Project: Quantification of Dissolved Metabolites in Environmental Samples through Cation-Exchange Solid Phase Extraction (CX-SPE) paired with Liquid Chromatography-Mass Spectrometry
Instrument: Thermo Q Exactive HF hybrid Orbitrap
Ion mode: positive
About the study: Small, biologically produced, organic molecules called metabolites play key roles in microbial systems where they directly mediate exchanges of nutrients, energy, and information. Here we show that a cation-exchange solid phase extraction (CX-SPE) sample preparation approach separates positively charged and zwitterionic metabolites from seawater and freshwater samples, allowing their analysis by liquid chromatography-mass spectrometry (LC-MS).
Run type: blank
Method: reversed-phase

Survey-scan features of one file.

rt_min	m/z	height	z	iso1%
3.28	197.071	7.2e4	-	-
3.33	99.014	7.8e4	-	-
3.33	136.103	6.6e4	-	-
3.35	135.097	4.0e5	-	-
3.35	188.563	2.5e5	-	-
3.35	138.055	2.9e5	-	-
3.35	214.069	1.3e5	-	-
3.36	200.071	4.4e5	1	13
3.38	188.563	2.6e5	-	-
3.38	301.137	1.4e5	-	-
3.38	157.047	3.0e5	-	-
3.38	164.071	1.1e5	-	-
3.40	179.037	1.9e5	1	11
3.41	260.151	1.2e5	-	-
3.43	212.128	8.5e4	-	-
3.43	133.968	8.0e4	-	-
3.43	274.165	7.4e4	-	-
3.45	197.071	9.0e4	-	-
3.46	214.110	1.4e5	-	-
3.46	227.070	9.3e4	-	-
3.50	135.117	2.1e5	-	-
3.50	107.086	1.4e5	-	-
3.50	151.075	7.3e4	-	-
3.50	216.065	7.9e4	-	-
3.51	171.055	1.3e5	-	-
3.52	273.167	1.7e5	-	-
3.52	111.541	1.2e5	-	-
3.52	163.039	1.1e5	-	-
3.52	221.060	1.1e5	-	-
3.53	251.185	1.5e5	1	14
3.53	152.570	1.4e5	-	-
3.53	286.096	8.9e4	-	-
3.53	97.102	6.7e4	-	-
3.54	125.096	4.2e5	1	8
3.54	135.044	2.6e5	1	10
3.54	127.112	1.3e5	-	-
3.55	148.052	8.4e4	-	-
3.55	175.097	6.4e4	-	-
3.56	157.086	9.2e4	-	-
3.56	254.070	7.8e4	-	-
